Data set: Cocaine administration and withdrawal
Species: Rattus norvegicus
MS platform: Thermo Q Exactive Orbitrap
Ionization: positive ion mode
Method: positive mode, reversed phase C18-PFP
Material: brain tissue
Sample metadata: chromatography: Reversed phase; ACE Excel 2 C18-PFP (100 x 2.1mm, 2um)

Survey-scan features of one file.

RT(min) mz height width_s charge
0.63 836.7 6.6e4 3 -
0.63 694.8 6.5e4 4 -
0.63 893.6 6.4e4 3 -
0.63 863.6 6.3e4 3 1
0.63 869.9 6.3e4 2 -
0.63 886.0 6.2e4 3 -
0.63 855.5 6.2e4 2 1
0.63 668.0 6.2e4 3 1
0.63 691.8 6.2e4 2 1
0.63 914.7 5.9e4 2 1
0.63 901.4 5.8e4 3 1
0.63 898.4 5.7e4 2 1
0.63 965.0 5.7e4 4 1
0.63 908.0 5.6e4 4 1
0.63 884.0 5.6e4 2 -
0.63 830.2 5.5e4 3 1
0.63 910.0 5.5e4 3 -
0.63 838.7 5.5e4 3 1
0.63 932.6 5.5e4 2 1
0.63 963.2 5.5e4 3 -
0.63 910.9 5.4e4 3 -
0.63 964.1 5.4e4 2 -
0.63 878.3 5.3e4 3 1
0.63 869.1 5.3e4 2 -
0.63 813.6 5.3e4 2 -
0.63 747.4 5.2e4 2 -
0.63 557.8 5.2e4 2 -
0.63 978.5 5.1e4 3 -
0.63 868.4 5.1e4 5 -
0.63 809.5 5.1e4 5 1
0.63 114.2 5.0e4 1 -
0.63 918.5 5.0e4 3 -
0.63 748.6 4.9e4 3 -
0.63 733.7 4.8e4 3 -
0.63 825.4 4.8e4 2 1
0.63 931.5 4.7e4 3 -
0.63 602.9 4.7e4 3 -
0.63 789.2 4.7e4 3 -
0.63 815.8 4.7e4 2 1
0.63 653.2 4.7e4 2 -
0.63 990.0 4.6e4 5 -
0.63 942.1 4.6e4 3 -
0.63 621.7 4.6e4 4 1
0.63 969.8 4.6e4 5 1
0.63 997.7 4.6e4 3 -
0.63 720.6 4.6e4 3 -
0.63 841.1 4.6e4 3 -
0.63 981.7 4.6e4 4 -
0.63 861.9 4.5e4 3 -
0.63 693.9 4.5e4 4 -
0.63 625.9 4.5e4 5 -
0.63 738.8 4.5e4 4 -
0.63 950.2 4.5e4 4 -
0.63 759.1 4.4e4 2 -
0.63 993.1 4.4e4 3 -
0.63 937.1 4.4e4 4 -
0.63 671.2 4.4e4 4 -
0.63 724.7 4.4e4 6 1
0.63 888.1 4.3e4 3 1
0.63 548.7 4.3e4 4 -
0.63 620.9 4.3e4 1 -
0.63 663.6 4.2e4 4 -
0.63 985.8 4.2e4 3 1
0.63 727.9 4.1e4 2 -
0.63 938.7 4.1e4 3 -
0.63 643.6 4.0e4 1 -
0.63 935.5 4.0e4 3 1
0.63 704.9 4.0e4 3 -
0.63 737.7 4.0e4 3 -
0.63 754.0 4.0e4 2 -
0.63 573.9 3.9e4 4 -
0.63 690.8 3.9e4 4 -
0.63 937.7 3.9e4 4 -
0.63 538.7 3.9e4 7 -
0.63 540.8 3.9e4 5 -
0.63 904.5 3.9e4 5 -
0.63 301.9 3.9e4 3 -
0.63 909.4 3.8e4 3 -
0.63 539.9 3.8e4 2 -
0.63 852.7 3.8e4 3 -
0.63 608.0 3.8e4 3 -
0.63 554.5 3.7e4 4 -
0.63 767.7 3.7e4 2 -
0.63 769.2 3.7e4 4 -
0.63 688.6 3.7e4 4 -
0.63 645.8 3.6e4 5 -
0.63 710.8 3.6e4 5 1
0.63 799.2 3.6e4 1 -
0.63 988.8 3.5e4 4 1
0.63 946.1 3.5e4 3 -
0.63 844.2 3.5e4 2 -
0.63 649.6 3.5e4 3 -
0.63 582.8 3.4e4 2 -
0.63 497.7 3.3e4 3 -
0.63 219.2 3.2e4 4 -
0.63 729.1 3.2e4 3 -
0.63 779.2 3.2e4 5 -
0.63 640.9 3.2e4 6 -
0.63 875.4 3.2e4 4 -
0.63 824.4 3.1e4 3 -
